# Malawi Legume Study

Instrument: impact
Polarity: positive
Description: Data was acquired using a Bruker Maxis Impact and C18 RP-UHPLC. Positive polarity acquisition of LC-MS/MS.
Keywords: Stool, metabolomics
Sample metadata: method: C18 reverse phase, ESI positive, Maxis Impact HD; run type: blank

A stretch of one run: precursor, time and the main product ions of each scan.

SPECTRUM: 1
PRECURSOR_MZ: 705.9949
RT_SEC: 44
No., Peak m/z, Abundance
1, 644.009, 1000
2, 705.985, 392
3, 645.022, 145
4, 602.016, 136
5, 622.016, 78
6, 643.908, 76
7, 578.419, 73
8, 582.018, 71
9, 85.082, 67
10, 478.996, 58

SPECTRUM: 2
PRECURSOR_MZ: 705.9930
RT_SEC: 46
No., Peak m/z, Abundance
1, 644.014, 1000
2, 622.024, 124
3, 602.024, 115
4, 645.012, 105
5, 686.983, 83
6, 398.399, 82
7, 646.013, 61
8, 495.359, 59
9, 566.158, 59
10, 603.029, 59

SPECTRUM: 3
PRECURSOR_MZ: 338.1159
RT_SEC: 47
No., Peak m/z, Abundance
1, 225.954, 1000
2, 278.888, 942
3, 296.152, 942
4, 172.994, 912
5, 317.130, 912
6, 264.941, 853
7, 309.134, 853
8, 261.974, 765
9, 159.021, 706
10, 331.168, 677

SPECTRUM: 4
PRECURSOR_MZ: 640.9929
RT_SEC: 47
No., Peak m/z, Abundance
1, 602.019, 1000
2, 562.019, 542
3, 393.975, 382
4, 601.958, 328
5, 455.979, 298
6, 137.146, 252
7, 232.924, 244
8, 271.927, 244
9, 186.962, 237
10, 287.925, 237

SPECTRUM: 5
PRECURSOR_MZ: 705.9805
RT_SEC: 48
No., Peak m/z, Abundance
1, 644.007, 1000
2, 705.981, 296
3, 645.012, 203
4, 602.021, 114
5, 622.028, 103
6, 643.940, 68
7, 643.899, 63
8, 392.155, 57
9, 641.032, 45
10, 629.152, 40

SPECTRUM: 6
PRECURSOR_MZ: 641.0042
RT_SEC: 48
No., Peak m/z, Abundance
1, 602.023, 1000
2, 640.999, 889
3, 603.029, 157
4, 582.017, 149
5, 638.980, 149
6, 167.937, 145
7, 520.943, 136
8, 632.652, 136
9, 455.980, 132
10, 518.980, 132

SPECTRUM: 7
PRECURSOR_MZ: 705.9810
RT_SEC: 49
No., Peak m/z, Abundance
1, 644.014, 1000
2, 602.021, 359
3, 705.984, 355
4, 645.010, 112
5, 678.988, 103
6, 582.026, 84
7, 622.035, 77
8, 435.983, 75
9, 603.022, 75
10, 703.994, 75

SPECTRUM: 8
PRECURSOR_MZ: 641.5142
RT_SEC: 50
No., Peak m/z, Abundance
1, 602.022, 1000
2, 582.021, 532
3, 641.513, 532
4, 185.951, 162
5, 314.945, 149
6, 553.420, 140
7, 637.987, 136
8, 639.975, 136
9, 290.917, 132
10, 630.998, 132

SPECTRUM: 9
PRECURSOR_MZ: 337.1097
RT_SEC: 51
No., Peak m/z, Abundance
1, 289.036, 1000
2, 311.347, 600
3, 226.973, 545
4, 232.969, 436
5, 263.236, 418
6, 161.015, 364
7, 295.901, 364
8, 310.922, 364
9, 335.116, 364
10, 280.917, 346

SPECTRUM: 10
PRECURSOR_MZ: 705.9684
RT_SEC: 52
No., Peak m/z, Abundance
1, 644.011, 1000
2, 705.973, 224
3, 645.014, 154
4, 602.019, 95
5, 643.868, 47
6, 418.043, 45
7, 644.114, 39
8, 581.905, 36
9, 622.033, 36
10, 175.040, 35

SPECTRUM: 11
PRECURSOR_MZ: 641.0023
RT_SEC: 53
No., Peak m/z, Abundance
1, 641.010, 1000
2, 602.023, 401
3, 562.001, 183
4, 581.960, 162
5, 585.228, 162
6, 582.027, 157
7, 622.019, 152
8, 376.947, 147
9, 597.382, 147
10, 247.928, 142

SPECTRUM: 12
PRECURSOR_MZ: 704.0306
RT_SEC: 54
No., Peak m/z, Abundance
1, 644.011, 1000
2, 602.026, 325
3, 645.024, 176
4, 622.045, 92
5, 643.854, 72
6, 379.027, 66
7, 622.007, 66
8, 641.539, 66
9, 627.104, 60
10, 641.511, 58

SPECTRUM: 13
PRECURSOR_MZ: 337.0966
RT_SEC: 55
No., Peak m/z, Abundance
1, 240.002, 1000
2, 331.225, 949
3, 330.952, 667
4, 203.027, 641
5, 85.101, 590
6, 165.004, 564
7, 95.086, 538
8, 127.100, 538
9, 254.020, 538
10, 313.205, 538

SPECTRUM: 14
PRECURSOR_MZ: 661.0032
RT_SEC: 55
No., Peak m/z, Abundance
1, 641.006, 1000
2, 571.485, 726
3, 581.054, 534
4, 622.021, 507
5, 512.200, 466
6, 538.001, 466
7, 602.007, 438
8, 350.950, 425
9, 597.455, 425
10, 258.069, 411

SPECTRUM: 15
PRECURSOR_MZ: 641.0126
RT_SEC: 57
No., Peak m/z, Abundance
1, 602.030, 1000
2, 518.004, 416
3, 455.991, 281
4, 351.975, 260
5, 540.000, 232
6, 270.925, 216
7, 241.989, 205
8, 388.111, 184
9, 205.967, 168
10, 563.005, 168

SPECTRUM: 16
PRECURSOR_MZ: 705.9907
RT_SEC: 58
No., Peak m/z, Abundance
1, 644.014, 1000
2, 602.025, 200
3, 645.013, 155
4, 705.991, 120
5, 657.973, 86
6, 622.037, 68
7, 270.331, 65
8, 520.024, 65
9, 373.956, 61
10, 82.945, 58

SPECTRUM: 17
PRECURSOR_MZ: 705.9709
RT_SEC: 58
No., Peak m/z, Abundance
1, 644.015, 1000
2, 705.980, 343
3, 602.019, 149
4, 645.019, 130
5, 646.021, 64
6, 83.061, 58
7, 605.993, 47
8, 641.495, 42
9, 477.990, 39
10, 326.160, 35

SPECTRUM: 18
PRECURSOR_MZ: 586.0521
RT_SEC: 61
No., Peak m/z, Abundance
1, 586.049, 1000
2, 558.019, 312
3, 286.856, 115
4, 168.999, 105
5, 256.926, 105
6, 376.964, 99
7, 451.392, 99
8, 503.376, 95
9, 270.052, 92
10, 198.937, 89

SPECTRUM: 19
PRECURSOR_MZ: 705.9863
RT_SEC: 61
No., Peak m/z, Abundance
1, 644.008, 1000
2, 705.981, 294
3, 645.016, 174
4, 602.022, 105
5, 622.045, 80
6, 678.813, 49
7, 617.959, 47
8, 650.350, 47
9, 446.928, 44
10, 569.418, 44

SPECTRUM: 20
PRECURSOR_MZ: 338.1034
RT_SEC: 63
No., Peak m/z, Abundance
1, 338.106, 1000
2, 234.966, 427
3, 247.016, 347
4, 308.893, 347
5, 234.901, 334
6, 328.003, 334
7, 222.885, 320
8, 286.935, 307
9, 175.099, 293
10, 336.231, 293

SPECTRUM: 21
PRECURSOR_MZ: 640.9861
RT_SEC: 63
No., Peak m/z, Abundance
1, 602.020, 1000
2, 603.029, 476
3, 540.014, 319
4, 582.015, 297
5, 538.019, 280
6, 455.985, 262
7, 517.998, 253
8, 519.995, 183
9, 562.002, 166
10, 317.719, 157

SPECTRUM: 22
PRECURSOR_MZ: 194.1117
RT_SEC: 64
No., Peak m/z, Abundance
1, 135.045, 1000
2, 134.944, 538
3, 182.085, 462
4, 184.980, 446
5, 154.968, 431
6, 177.005, 431
7, 184.996, 369
8, 130.010, 354
9, 151.035, 354
10, 166.989, 323

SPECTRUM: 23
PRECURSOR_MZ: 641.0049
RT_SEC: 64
No., Peak m/z, Abundance
1, 641.006, 1000
2, 602.020, 377
3, 582.014, 263
4, 603.033, 130
5, 637.966, 122
6, 540.016, 106
7, 331.958, 103
8, 254.927, 95
9, 478.979, 92
10, 242.934, 89

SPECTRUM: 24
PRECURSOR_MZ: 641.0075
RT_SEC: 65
No., Peak m/z, Abundance
1, 641.003, 1000
2, 602.020, 427
3, 371.968, 86
4, 542.017, 79
5, 617.972, 77
6, 529.073, 66
7, 582.318, 65
8, 540.005, 61
9, 582.000, 61
10, 278.943, 57

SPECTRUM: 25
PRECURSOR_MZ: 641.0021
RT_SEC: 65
No., Peak m/z, Abundance
1, 641.003, 1000
2, 602.024, 894
3, 637.988, 305
4, 311.943, 243
5, 448.277, 168
6, 391.973, 155
7, 603.675, 155
8, 500.012, 150
9, 543.960, 146
10, 306.999, 133

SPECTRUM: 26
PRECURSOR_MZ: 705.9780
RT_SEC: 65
No., Peak m/z, Abundance
1, 644.009, 1000
2, 705.980, 384
3, 645.007, 285
4, 602.032, 134
5, 248.981, 93
6, 642.509, 70
7, 646.015, 66
8, 498.000, 64
9, 266.933, 62
10, 532.392, 62

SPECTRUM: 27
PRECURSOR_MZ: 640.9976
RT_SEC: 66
No., Peak m/z, Abundance
1, 602.019, 1000
2, 582.011, 372
3, 517.997, 289
4, 603.019, 278
5, 622.054, 250
6, 453.009, 195
7, 562.019, 195
8, 600.927, 178
9, 167.998, 172
10, 331.033, 172

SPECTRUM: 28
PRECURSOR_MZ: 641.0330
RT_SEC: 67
No., Peak m/z, Abundance
1, 602.023, 1000
2, 316.949, 189
3, 542.002, 175
4, 594.503, 157
5, 517.997, 152
6, 414.397, 147
7, 601.901, 147
8, 631.007, 147
9, 526.908, 143
10, 367.409, 129

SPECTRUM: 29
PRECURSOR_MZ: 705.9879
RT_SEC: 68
No., Peak m/z, Abundance
1, 644.014, 1000
2, 705.982, 600
3, 602.018, 286
4, 645.015, 279
5, 622.035, 183
6, 643.946, 117
7, 582.024, 98
8, 266.998, 93
9, 491.975, 85
10, 516.009, 85

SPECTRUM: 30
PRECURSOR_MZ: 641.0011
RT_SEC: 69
No., Peak m/z, Abundance
1, 641.001, 1000
2, 602.026, 520
3, 368.101, 93
4, 404.711, 90
5, 464.898, 90
6, 426.189, 82
7, 398.945, 80
8, 636.690, 74
9, 147.999, 69
10, 309.932, 66

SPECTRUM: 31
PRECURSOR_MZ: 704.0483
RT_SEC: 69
No., Peak m/z, Abundance
1, 644.007, 1000
2, 602.026, 362
3, 645.006, 147
4, 623.039, 101
5, 520.005, 87
6, 645.157, 75
7, 626.301, 71
8, 552.102, 63
9, 591.126, 59
10, 472.897, 57

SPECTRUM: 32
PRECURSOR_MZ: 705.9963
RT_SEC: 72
No., Peak m/z, Abundance
1, 644.014, 1000
2, 602.023, 224
3, 645.015, 182
4, 622.033, 149
5, 685.972, 144
6, 623.043, 91
7, 170.973, 88
8, 254.922, 88
9, 596.930, 88
10, 601.863, 88

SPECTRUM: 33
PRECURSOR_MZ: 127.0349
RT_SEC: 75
No., Peak m/z, Abundance
1, 127.039, 1000
2, 84.959, 416
3, 102.969, 124
4, 99.006, 83
5, 109.028, 55

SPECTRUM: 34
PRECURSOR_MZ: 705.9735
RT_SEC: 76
No., Peak m/z, Abundance
1, 644.011, 1000
2, 705.982, 555
3, 645.017, 148
4, 602.013, 145
5, 622.032, 65
6, 548.439, 61
7, 603.016, 53
8, 167.990, 52
9, 371.969, 49
10, 623.027, 49

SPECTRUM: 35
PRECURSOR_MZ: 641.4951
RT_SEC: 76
No., Peak m/z, Abundance
1, 602.027, 1000
2, 347.949, 193
3, 622.027, 193
4, 417.890, 184
5, 396.893, 180
6, 534.986, 175
7, 603.015, 175
8, 452.420, 166
9, 582.029, 161
10, 498.006, 157

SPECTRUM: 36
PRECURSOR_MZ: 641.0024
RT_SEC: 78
No., Peak m/z, Abundance
1, 641.005, 1000
2, 602.033, 375
3, 538.007, 236
4, 500.003, 156
5, 518.002, 156
6, 236.908, 153
7, 603.022, 146
8, 247.935, 138
9, 617.946, 138
10, 407.913, 131

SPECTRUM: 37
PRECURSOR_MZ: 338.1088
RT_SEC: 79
No., Peak m/z, Abundance
1, 338.109, 1000
2, 314.899, 197
3, 171.041, 192
4, 141.165, 163
5, 191.046, 144
6, 242.904, 144
7, 312.959, 130
8, 313.211, 130
9, 265.144, 125
10, 301.111, 120

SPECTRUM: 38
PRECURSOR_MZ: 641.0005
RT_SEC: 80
No., Peak m/z, Abundance
1, 641.004, 1000
2, 602.024, 975
3, 542.006, 198
4, 637.972, 155
5, 518.006, 147
6, 194.885, 126
7, 245.941, 122
8, 131.087, 119
9, 518.986, 119
10, 520.785, 115

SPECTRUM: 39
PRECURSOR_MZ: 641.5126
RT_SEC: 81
No., Peak m/z, Abundance
1, 602.017, 1000
2, 373.969, 236
3, 617.969, 236
4, 309.954, 226
5, 542.004, 221
6, 259.009, 191
7, 582.027, 176
8, 618.000, 171
9, 330.118, 166
10, 304.901, 161

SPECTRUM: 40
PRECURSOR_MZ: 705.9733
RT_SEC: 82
No., Peak m/z, Abundance
1, 644.013, 1000
2, 645.006, 231
3, 602.023, 116
4, 582.010, 91
5, 643.951, 73
6, 591.991, 58
7, 622.039, 51
8, 232.937, 43
9, 457.990, 43
10, 432.970, 42

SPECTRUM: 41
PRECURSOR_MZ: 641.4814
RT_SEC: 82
No., Peak m/z, Abundance
1, 602.021, 1000
2, 582.013, 255
3, 561.995, 176
4, 637.984, 157
5, 459.915, 127
6, 314.846, 124
7, 556.917, 124
8, 622.039, 124
9, 445.756, 120
10, 331.207, 116

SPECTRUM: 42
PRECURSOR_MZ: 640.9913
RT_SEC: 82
No., Peak m/z, Abundance
1, 602.026, 1000
2, 601.972, 275
3, 334.954, 203
4, 540.009, 183
5, 332.955, 159
6, 562.024, 147
7, 455.998, 139
8, 542.006, 135
9, 111.998, 131
10, 232.987, 131

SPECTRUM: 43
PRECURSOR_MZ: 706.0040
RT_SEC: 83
No., Peak m/z, Abundance
1, 644.008, 1000
2, 645.002, 262
3, 602.023, 198
4, 622.033, 153
5, 637.967, 95
6, 274.934, 93
7, 437.000, 91
8, 623.038, 91
9, 379.004, 79
10, 423.871, 76

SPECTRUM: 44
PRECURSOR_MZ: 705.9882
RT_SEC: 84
No., Peak m/z, Abundance
1, 644.012, 1000
2, 705.979, 345
3, 622.034, 92
4, 455.993, 74
5, 499.976, 72
6, 602.015, 70
7, 644.998, 70
8, 582.025, 61
9, 455.857, 57
10, 623.767, 57

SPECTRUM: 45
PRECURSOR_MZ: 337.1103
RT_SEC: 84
No., Peak m/z, Abundance
1, 159.008, 1000
2, 218.014, 939
3, 247.096, 879
4, 308.365, 818
5, 204.883, 727
6, 214.933, 697
7, 294.937, 697
8, 119.002, 667
9, 205.163, 636
10, 331.220, 576

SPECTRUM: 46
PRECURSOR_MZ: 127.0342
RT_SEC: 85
No., Peak m/z, Abundance
1, 84.959, 1000
2, 114.025, 221
3, 102.971, 150
4, 85.965, 71
5, 116.970, 71
6, 108.044, 57

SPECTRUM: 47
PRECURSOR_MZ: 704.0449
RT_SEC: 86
No., Peak m/z, Abundance
1, 644.010, 1000
2, 645.015, 287
3, 622.033, 125
4, 602.022, 104
5, 582.013, 95
6, 640.993, 82
7, 540.009, 79
8, 562.017, 69
9, 83.059, 65
10, 642.863, 58

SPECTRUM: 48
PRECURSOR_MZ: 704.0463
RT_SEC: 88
No., Peak m/z, Abundance
1, 644.013, 1000
2, 602.007, 179
3, 645.020, 146
4, 622.039, 115
5, 474.342, 104
6, 653.884, 95
7, 582.034, 75
8, 347.882, 69
9, 662.742, 62
10, 455.914, 60

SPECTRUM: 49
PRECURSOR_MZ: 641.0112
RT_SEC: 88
No., Peak m/z, Abundance
1, 641.003, 1000
2, 602.019, 956
3, 248.987, 173
4, 562.004, 153
5, 603.005, 149
6, 404.052, 141
7, 226.988, 137
8, 541.991, 133
9, 638.714, 133
10, 311.945, 129

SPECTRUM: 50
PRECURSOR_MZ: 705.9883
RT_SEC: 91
No., Peak m/z, Abundance
1, 644.012, 1000
2, 705.987, 296
3, 645.016, 176
4, 602.030, 129
5, 622.017, 41
6, 646.016, 35
7, 525.005, 28
8, 629.073, 27
9, 287.131, 26
10, 453.923, 26

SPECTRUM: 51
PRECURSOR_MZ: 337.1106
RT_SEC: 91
No., Peak m/z, Abundance
1, 295.068, 1000
2, 285.071, 666
3, 286.116, 666
4, 295.198, 588
5, 314.921, 588
6, 123.071, 549
7, 250.881, 490
8, 235.010, 451
9, 204.980, 412
10, 276.971, 412

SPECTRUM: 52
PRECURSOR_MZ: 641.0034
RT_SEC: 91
No., Peak m/z, Abundance
1, 640.996, 1000
2, 602.017, 744
3, 373.877, 238
4, 246.915, 231
5, 254.928, 231
6, 393.983, 219
7, 562.012, 213
8, 603.019, 194
9, 535.946, 188
10, 435.998, 181

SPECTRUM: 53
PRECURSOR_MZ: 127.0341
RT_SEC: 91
No., Peak m/z, Abundance
1, 84.960, 1000
2, 120.980, 101
3, 82.063, 82
4, 97.026, 76

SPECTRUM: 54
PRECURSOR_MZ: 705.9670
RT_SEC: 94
No., Peak m/z, Abundance
1, 644.011, 1000
2, 645.014, 163
3, 602.024, 134
4, 646.018, 114
5, 492.870, 74
6, 371.821, 64
7, 455.984, 64
8, 415.946, 61
9, 640.998, 59
10, 643.864, 59

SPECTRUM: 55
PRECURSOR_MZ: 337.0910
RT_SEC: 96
No., Peak m/z, Abundance
1, 331.219, 1000
2, 294.881, 531
3, 296.051, 469
4, 313.200, 391
5, 318.064, 391
6, 281.947, 375
7, 154.005, 359
8, 224.935, 344
9, 285.012, 344
10, 240.098, 328

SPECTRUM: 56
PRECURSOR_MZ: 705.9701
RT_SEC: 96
No., Peak m/z, Abundance
1, 644.007, 1000
2, 602.026, 206
3, 643.927, 138
4, 645.012, 116
5, 603.034, 110
6, 622.025, 105
7, 323.930, 96
8, 582.031, 92
9, 642.474, 90
10, 365.143, 72

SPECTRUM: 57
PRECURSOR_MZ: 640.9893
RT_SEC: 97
No., Peak m/z, Abundance
1, 602.025, 1000
2, 518.001, 285
3, 268.984, 185
4, 622.020, 185
5, 291.915, 167
6, 190.974, 163
7, 540.007, 163
8, 263.082, 145
9, 478.976, 140
10, 558.870, 140

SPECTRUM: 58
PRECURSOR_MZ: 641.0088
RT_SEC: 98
No., Peak m/z, Abundance
1, 641.006, 1000
2, 602.023, 370
3, 541.997, 121
4, 290.931, 87
5, 582.017, 78
6, 558.017, 68
7, 318.863, 66
8, 562.002, 65
9, 504.655, 59
10, 531.793, 59

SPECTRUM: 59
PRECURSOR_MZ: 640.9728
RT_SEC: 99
No., Peak m/z, Abundance
1, 602.012, 1000
2, 570.479, 307
3, 601.954, 270
4, 371.987, 256
5, 521.995, 256
6, 241.944, 241
7, 246.917, 234
8, 617.960, 234
9, 164.987, 226
10, 582.019, 226

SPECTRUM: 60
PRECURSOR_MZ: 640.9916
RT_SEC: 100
No., Peak m/z, Abundance
1, 641.000, 1000
2, 602.021, 673
3, 632.005, 222
4, 242.934, 160
5, 300.876, 140
6, 268.924, 136
7, 455.962, 136
8, 582.016, 136
9, 309.954, 132
10, 227.935, 125

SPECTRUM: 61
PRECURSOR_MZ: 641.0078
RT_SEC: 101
No., Peak m/z, Abundance
1, 641.003, 1000
2, 602.019, 574
3, 603.034, 146
4, 542.010, 116
5, 477.985, 104
6, 582.017, 94
7, 246.939, 74
8, 392.953, 68
9, 597.299, 66
10, 322.867, 64

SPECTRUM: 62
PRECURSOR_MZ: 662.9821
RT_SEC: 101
No., Peak m/z, Abundance
1, 622.025, 1000
2, 659.986, 223
3, 540.006, 155
4, 602.016, 106
5, 338.845, 92
6, 417.028, 92
7, 643.759, 87
8, 623.067, 82
9, 242.922, 76
10, 453.833, 76

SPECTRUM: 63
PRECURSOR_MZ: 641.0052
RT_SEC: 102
No., Peak m/z, Abundance
1, 641.002, 1000
2, 602.025, 521
3, 562.004, 93
4, 317.056, 79
5, 373.970, 77
6, 516.300, 63
7, 603.036, 62
8, 539.999, 60
9, 582.016, 60
10, 381.033, 56

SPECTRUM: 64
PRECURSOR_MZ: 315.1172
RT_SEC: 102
No., Peak m/z, Abundance
1, 149.058, 1000
2, 150.062, 270
3, 105.032, 153
4, 149.026, 123
5, 292.965, 123
6, 290.927, 114
7, 172.954, 107
8, 271.044, 91
9, 307.144, 88
10, 290.040, 78

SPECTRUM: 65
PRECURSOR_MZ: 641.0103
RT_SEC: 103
No., Peak m/z, Abundance
1, 641.006, 1000
2, 602.026, 803
3, 521.996, 126
4, 460.992, 106
5, 582.023, 100
6, 245.936, 89
7, 548.504, 85
8, 244.919, 80
9, 518.036, 74
10, 309.932, 72

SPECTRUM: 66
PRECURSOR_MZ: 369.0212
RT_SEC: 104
No., Peak m/z, Abundance
1, 338.697, 1000
2, 307.993, 865
3, 335.009, 711
4, 338.997, 711
5, 254.925, 673
6, 232.924, 635
7, 247.939, 577
8, 313.010, 577
9, 367.152, 558
10, 182.969, 539

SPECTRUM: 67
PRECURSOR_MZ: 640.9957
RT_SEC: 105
No., Peak m/z, Abundance
1, 641.005, 1000
2, 602.021, 744
3, 603.025, 142
4, 319.006, 90
5, 518.007, 81
6, 582.021, 81
7, 327.055, 76
8, 601.860, 70
9, 621.998, 66
10, 540.036, 64

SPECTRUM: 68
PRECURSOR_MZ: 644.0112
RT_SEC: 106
No., Peak m/z, Abundance
1, 644.009, 1000
2, 641.004, 309
3, 602.029, 87
4, 641.504, 66
5, 536.477, 29
6, 641.249, 24
7, 417.969, 22
8, 517.996, 18
9, 582.027, 18
10, 305.966, 16

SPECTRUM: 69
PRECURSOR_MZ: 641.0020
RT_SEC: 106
No., Peak m/z, Abundance
1, 641.004, 1000
2, 602.022, 433
3, 562.006, 211
4, 603.027, 211
5, 393.969, 137
6, 455.993, 132
7, 582.016, 132
8, 287.948, 126
9, 519.798, 123
10, 204.977, 120

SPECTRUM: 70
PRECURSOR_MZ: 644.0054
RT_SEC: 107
No., Peak m/z, Abundance
1, 644.012, 1000
2, 602.021, 127
3, 641.014, 115
4, 582.019, 45
5, 578.922, 32
6, 637.970, 32
7, 641.516, 32
8, 515.476, 27
9, 265.939, 27
10, 546.950, 27

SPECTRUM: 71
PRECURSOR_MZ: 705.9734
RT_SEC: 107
No., Peak m/z, Abundance
1, 644.013, 1000
2, 705.984, 537
3, 645.013, 159
4, 622.027, 148
5, 602.034, 120
6, 373.971, 96
7, 338.010, 90
8, 457.995, 85
9, 535.904, 83
10, 331.225, 81

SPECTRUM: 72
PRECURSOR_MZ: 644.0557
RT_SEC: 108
No., Peak m/z, Abundance
1, 641.002, 1000
2, 602.022, 781
3, 641.497, 261
4, 435.980, 192
5, 603.029, 192
6, 640.743, 122
7, 459.985, 108
8, 288.019, 100
9, 608.883, 97
10, 182.972, 94

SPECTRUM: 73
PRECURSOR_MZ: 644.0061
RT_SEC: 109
No., Peak m/z, Abundance
1, 644.009, 1000
2, 641.000, 140
3, 602.031, 72
4, 641.512, 70
5, 582.018, 21
6, 518.013, 21
7, 603.034, 18
8, 309.953, 15
9, 496.012, 15
10, 641.113, 14

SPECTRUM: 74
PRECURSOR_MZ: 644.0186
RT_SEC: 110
No., Peak m/z, Abundance
1, 644.011, 1000
2, 641.005, 208
3, 602.026, 88
4, 641.519, 51
5, 582.015, 30
6, 642.013, 20
7, 641.229, 17
8, 640.886, 16
9, 350.948, 13
10, 603.022, 13

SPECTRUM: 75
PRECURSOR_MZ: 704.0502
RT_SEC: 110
No., Peak m/z, Abundance
1, 644.007, 1000
2, 645.022, 187
3, 134.999, 74
4, 622.051, 66
5, 204.080, 57
6, 266.988, 51
7, 462.868, 49
8, 602.011, 49
9, 476.981, 47
10, 315.965, 45

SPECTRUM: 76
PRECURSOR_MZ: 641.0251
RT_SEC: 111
No., Peak m/z, Abundance
1, 602.023, 1000
2, 582.018, 198
3, 226.979, 177
4, 518.002, 150
5, 435.989, 147
6, 601.975, 138
7, 371.976, 123
8, 562.017, 120
9, 599.965, 111
10, 603.036, 108

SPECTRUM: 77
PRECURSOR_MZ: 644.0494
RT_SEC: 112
No., Peak m/z, Abundance
1, 641.005, 1000
2, 602.032, 597
3, 582.016, 346
4, 518.013, 205
5, 641.514, 175
6, 245.932, 171
7, 640.944, 151
8, 542.003, 141
9, 640.234, 134
10, 368.898, 117

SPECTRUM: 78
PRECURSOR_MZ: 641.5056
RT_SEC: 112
No., Peak m/z, Abundance
1, 602.026, 1000
2, 641.508, 674
3, 637.980, 465
4, 271.939, 333
5, 540.008, 312
6, 338.987, 292
7, 603.029, 264
8, 270.922, 229
9, 362.054, 229
10, 207.986, 222

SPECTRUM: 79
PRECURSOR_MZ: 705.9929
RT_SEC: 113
No., Peak m/z, Abundance
1, 644.010, 1000
2, 393.973, 304
3, 640.998, 214
4, 622.039, 129
5, 602.016, 126
6, 588.785, 123
7, 456.793, 117
8, 373.027, 113
9, 518.001, 113
10, 701.395, 104

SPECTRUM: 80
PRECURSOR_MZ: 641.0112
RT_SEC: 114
No., Peak m/z, Abundance
1, 641.007, 1000
2, 602.021, 236
3, 518.002, 99
4, 212.911, 82
5, 288.934, 82
6, 236.035, 76
7, 508.935, 72
8, 564.699, 69
9, 214.980, 67
10, 540.893, 63

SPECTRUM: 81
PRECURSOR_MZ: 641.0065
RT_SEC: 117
No., Peak m/z, Abundance
1, 641.008, 1000
2, 602.029, 471
3, 603.021, 192
4, 582.007, 154
5, 269.936, 109
6, 587.697, 100
7, 601.968, 94
8, 305.666, 91
9, 521.995, 89
10, 385.293, 83

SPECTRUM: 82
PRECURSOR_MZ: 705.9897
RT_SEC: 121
No., Peak m/z, Abundance
1, 644.010, 1000
2, 705.987, 297
3, 602.019, 186
4, 697.357, 162
5, 622.031, 159
6, 645.019, 141
7, 455.995, 123
8, 314.943, 120
9, 537.999, 108
10, 602.507, 105

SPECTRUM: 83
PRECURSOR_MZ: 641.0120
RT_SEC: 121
No., Peak m/z, Abundance
1, 641.010, 1000
2, 602.027, 773
3, 455.993, 409
4, 582.020, 176
5, 562.001, 160
6, 619.968, 157
7, 567.440, 145
8, 622.022, 145
9, 540.011, 135
10, 261.079, 126

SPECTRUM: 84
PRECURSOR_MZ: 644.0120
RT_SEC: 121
No., Peak m/z, Abundance
1, 644.012, 1000
2, 641.007, 396
3, 602.023, 218
4, 641.500, 73
5, 562.003, 65
6, 640.367, 51
7, 186.962, 46
8, 642.010, 46
9, 309.951, 41
10, 341.171, 40

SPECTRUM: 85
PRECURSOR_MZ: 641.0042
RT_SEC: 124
No., Peak m/z, Abundance
1, 641.003, 1000
2, 602.025, 622
3, 603.012, 160
4, 562.017, 151
5, 601.966, 151
6, 582.017, 106
7, 499.993, 90
8, 619.811, 81
9, 583.018, 77
10, 518.002, 73

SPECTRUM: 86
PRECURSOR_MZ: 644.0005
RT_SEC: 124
No., Peak m/z, Abundance
1, 641.006, 1000
2, 602.022, 824
3, 641.506, 284
4, 639.981, 183
5, 641.994, 152
6, 436.483, 128
7, 373.961, 118
8, 582.013, 111
9, 397.471, 92
10, 310.942, 87

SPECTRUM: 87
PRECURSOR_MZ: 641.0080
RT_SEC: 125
No., Peak m/z, Abundance
1, 641.001, 1000
2, 602.022, 542
3, 582.022, 80
4, 603.016, 80
5, 522.003, 76
6, 288.013, 65
7, 562.002, 64
8, 309.957, 62
9, 618.088, 62
10, 445.019, 60

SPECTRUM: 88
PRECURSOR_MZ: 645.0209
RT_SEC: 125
No., Peak m/z, Abundance
1, 645.018, 1000
2, 641.505, 763
3, 582.011, 192
4, 603.025, 172
5, 602.027, 169
6, 453.991, 134
7, 636.157, 126
8, 517.996, 115
9, 573.151, 107
10, 503.136, 103

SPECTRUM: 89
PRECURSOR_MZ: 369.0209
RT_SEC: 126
No., Peak m/z, Abundance
1, 247.929, 1000
2, 349.005, 653
3, 328.998, 520
4, 355.956, 467
5, 338.004, 400
6, 339.008, 400
7, 344.024, 387
8, 345.204, 387
9, 199.814, 373
10, 133.101, 360

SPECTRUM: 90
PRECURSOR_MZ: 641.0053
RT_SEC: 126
No., Peak m/z, Abundance
1, 641.006, 1000
2, 602.021, 497
3, 562.017, 114
4, 582.017, 114
5, 332.938, 106
6, 521.997, 104
7, 622.027, 95
8, 540.005, 83
9, 328.994, 77
10, 595.503, 77

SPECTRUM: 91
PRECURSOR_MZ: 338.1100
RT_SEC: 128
No., Peak m/z, Abundance
1, 338.108, 1000
2, 215.156, 278
3, 243.187, 161
4, 312.932, 139
5, 335.055, 139
6, 218.867, 133
7, 332.203, 128
8, 86.094, 117
9, 224.939, 117
10, 285.963, 111

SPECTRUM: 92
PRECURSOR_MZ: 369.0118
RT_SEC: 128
No., Peak m/z, Abundance
1, 348.693, 1000
2, 339.006, 815
3, 288.002, 679
4, 369.017, 543
5, 329.724, 494
6, 188.958, 420
7, 290.067, 420
8, 173.021, 407
9, 247.927, 407
10, 348.738, 407

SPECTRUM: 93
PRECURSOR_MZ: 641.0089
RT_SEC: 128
No., Peak m/z, Abundance
1, 641.001, 1000
2, 602.024, 784
3, 582.022, 127
4, 541.987, 91
5, 456.011, 85
6, 254.928, 81
7, 460.537, 75
8, 540.008, 71
9, 603.032, 71
10, 455.985, 69

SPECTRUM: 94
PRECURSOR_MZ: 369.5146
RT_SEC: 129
No., Peak m/z, Abundance
1, 268.931, 1000
2, 196.922, 983
3, 360.014, 914
4, 297.988, 879
5, 247.926, 724
6, 347.983, 707
7, 308.993, 655
8, 269.004, 604
9, 338.706, 604
10, 172.955, 552

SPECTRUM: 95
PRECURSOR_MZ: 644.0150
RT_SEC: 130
No., Peak m/z, Abundance
1, 644.011, 1000
2, 641.006, 130
3, 602.024, 106
4, 640.950, 36
5, 582.019, 22
6, 291.954, 20
7, 542.001, 17
8, 212.918, 16
9, 393.976, 16
10, 269.937, 14

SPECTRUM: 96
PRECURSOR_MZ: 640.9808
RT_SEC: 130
No., Peak m/z, Abundance
1, 602.019, 1000
2, 582.017, 230
3, 247.935, 202
4, 518.002, 181
5, 541.999, 174
6, 603.012, 156
7, 631.212, 149
8, 204.966, 135
9, 353.981, 135
10, 601.949, 131

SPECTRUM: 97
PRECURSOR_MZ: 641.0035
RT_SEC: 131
No., Peak m/z, Abundance
1, 602.029, 1000
2, 641.007, 824
3, 582.008, 146
4, 541.999, 115
5, 540.004, 110
6, 617.978, 110
7, 355.947, 104
8, 622.020, 90
9, 507.011, 88
10, 499.008, 86

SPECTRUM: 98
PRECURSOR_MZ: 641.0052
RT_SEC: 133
No., Peak m/z, Abundance
1, 641.008, 1000
2, 602.019, 451
3, 582.012, 133
4, 622.022, 130
5, 538.010, 87
6, 373.963, 82
7, 518.008, 73
8, 468.901, 66
9, 516.842, 62
10, 263.907, 60

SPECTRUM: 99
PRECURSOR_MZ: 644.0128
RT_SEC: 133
No., Peak m/z, Abundance
1, 644.009, 1000
2, 641.007, 315
3, 602.021, 244
4, 642.018, 96
5, 622.027, 70
6, 582.018, 54
7, 603.046, 48
8, 618.013, 48
9, 640.943, 47
10, 584.511, 46

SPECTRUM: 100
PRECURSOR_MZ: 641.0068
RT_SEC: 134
No., Peak m/z, Abundance
1, 641.007, 1000
2, 602.018, 512
3, 603.031, 211
4, 582.008, 158
5, 542.001, 99
6, 316.873, 87
7, 373.969, 85
8, 183.953, 83
9, 283.947, 83
10, 354.411, 83

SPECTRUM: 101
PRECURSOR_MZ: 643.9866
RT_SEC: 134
No., Peak m/z, Abundance
1, 641.008, 1000
2, 602.025, 435
3, 641.505, 323
4, 393.971, 286
5, 520.017, 125
6, 641.237, 109
7, 439.201, 107
8, 601.934, 107
9, 353.956, 104
10, 511.911, 96

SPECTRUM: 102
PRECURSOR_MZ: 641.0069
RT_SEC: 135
No., Peak m/z, Abundance
1, 641.003, 1000
2, 602.026, 663
3, 353.967, 96
4, 246.918, 91
5, 268.926, 86
6, 527.971, 86
7, 603.030, 86
8, 623.040, 86
9, 510.094, 84
10, 561.671, 79

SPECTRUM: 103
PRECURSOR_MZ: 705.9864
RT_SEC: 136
No., Peak m/z, Abundance
1, 644.013, 1000
2, 645.016, 220
3, 602.023, 159
4, 613.031, 100
5, 622.018, 94
6, 646.018, 94
7, 687.231, 88
8, 685.978, 86
9, 634.663, 84
10, 612.003, 77

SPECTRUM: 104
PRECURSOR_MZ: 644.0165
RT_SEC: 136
No., Peak m/z, Abundance
1, 644.009, 1000
2, 641.004, 280
3, 602.030, 124
4, 641.501, 102
5, 622.027, 57
6, 641.997, 35
7, 271.971, 29
8, 601.952, 25
9, 540.010, 24
10, 562.001, 24

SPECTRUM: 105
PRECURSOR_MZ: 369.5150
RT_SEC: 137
No., Peak m/z, Abundance
1, 360.010, 1000
2, 247.932, 977
3, 358.013, 686
4, 243.938, 651
5, 232.051, 523
6, 147.072, 500
7, 349.012, 488
8, 339.003, 477
9, 339.997, 465
10, 279.925, 453

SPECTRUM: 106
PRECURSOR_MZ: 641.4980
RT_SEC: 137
No., Peak m/z, Abundance
1, 602.021, 1000
2, 641.504, 497
3, 522.001, 164
4, 603.033, 132
5, 439.670, 126
6, 582.002, 123
7, 637.975, 117
8, 583.742, 111
9, 561.606, 102
10, 601.931, 99

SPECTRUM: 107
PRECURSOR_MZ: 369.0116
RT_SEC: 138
No., Peak m/z, Abundance
1, 247.934, 1000
2, 348.010, 575
3, 339.217, 504
4, 229.921, 478
5, 358.014, 434
6, 147.065, 389
7, 349.000, 363
8, 267.727, 354
9, 339.749, 354
10, 339.866, 345

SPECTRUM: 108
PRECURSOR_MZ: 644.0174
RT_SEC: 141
No., Peak m/z, Abundance
1, 644.011, 1000
2, 641.006, 315
3, 602.021, 182
4, 641.502, 59
5, 542.009, 32
6, 270.919, 30
7, 481.504, 27
8, 521.990, 26
9, 637.978, 24
10, 563.062, 21

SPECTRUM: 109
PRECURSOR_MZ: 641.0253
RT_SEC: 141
No., Peak m/z, Abundance
1, 602.024, 1000
2, 619.960, 192
3, 455.987, 163
4, 582.020, 153
5, 538.016, 144
6, 603.025, 128
7, 483.208, 121
8, 373.966, 118
9, 137.007, 109
10, 542.014, 105

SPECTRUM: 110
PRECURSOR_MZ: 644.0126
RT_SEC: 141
No., Peak m/z, Abundance
1, 644.011, 1000
2, 641.003, 240
3, 602.022, 142
4, 641.512, 60
5, 642.003, 47
6, 603.031, 21
7, 393.969, 18
8, 582.011, 18
9, 642.499, 17
10, 641.735, 16

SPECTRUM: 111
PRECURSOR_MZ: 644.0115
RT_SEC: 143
No., Peak m/z, Abundance
1, 644.010, 1000
2, 641.006, 237
3, 602.020, 134
4, 641.506, 78
5, 642.008, 41
6, 428.406, 24
7, 627.067, 21
8, 605.168, 20
9, 513.871, 18
10, 582.005, 18

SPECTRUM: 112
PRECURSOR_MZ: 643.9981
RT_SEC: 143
No., Peak m/z, Abundance
1, 641.003, 1000
2, 602.024, 653
3, 641.509, 376
4, 540.013, 151
5, 518.006, 148
6, 642.009, 138
7, 562.003, 130
8, 582.001, 124
9, 542.003, 122
10, 603.032, 108

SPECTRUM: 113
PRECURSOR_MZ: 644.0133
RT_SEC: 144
No., Peak m/z, Abundance
1, 644.012, 1000
2, 640.998, 280
3, 602.025, 237
4, 642.006, 71
5, 353.958, 55
6, 393.978, 52
7, 582.005, 50
8, 246.927, 48
9, 406.835, 46
10, 292.913, 42

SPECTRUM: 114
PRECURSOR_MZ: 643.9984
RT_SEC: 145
No., Peak m/z, Abundance
1, 641.006, 1000
2, 602.018, 702
3, 641.505, 315
4, 622.043, 118
5, 492.961, 104
6, 603.026, 101
7, 540.000, 97
8, 451.549, 93
9, 185.944, 91
10, 640.906, 82

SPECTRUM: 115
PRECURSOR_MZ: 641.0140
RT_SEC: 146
No., Peak m/z, Abundance
1, 602.023, 1000
2, 603.022, 490
3, 582.014, 397
4, 561.998, 344
5, 617.971, 331
6, 601.964, 324
7, 520.009, 298
8, 415.969, 285
9, 622.023, 271
10, 455.984, 265

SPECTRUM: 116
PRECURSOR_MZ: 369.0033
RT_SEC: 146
No., Peak m/z, Abundance
1, 348.001, 1000
2, 331.194, 929
3, 347.135, 893
4, 348.995, 696
5, 339.223, 661
6, 243.933, 625
7, 247.936, 625
8, 350.013, 607
9, 247.976, 571
10, 306.273, 571

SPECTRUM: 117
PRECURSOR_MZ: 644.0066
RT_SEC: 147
No., Peak m/z, Abundance
1, 644.012, 1000
2, 641.006, 276
3, 602.015, 178
4, 641.511, 96
5, 642.006, 77
6, 212.918, 42
7, 518.008, 33
8, 377.019, 31
9, 371.979, 30
10, 582.018, 30

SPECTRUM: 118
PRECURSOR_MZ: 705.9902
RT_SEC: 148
No., Peak m/z, Abundance
1, 644.010, 1000
2, 602.026, 137
3, 645.013, 79
4, 380.892, 77
5, 622.035, 77
6, 247.931, 65
7, 612.979, 59
8, 252.084, 57
9, 222.000, 55
10, 357.844, 55
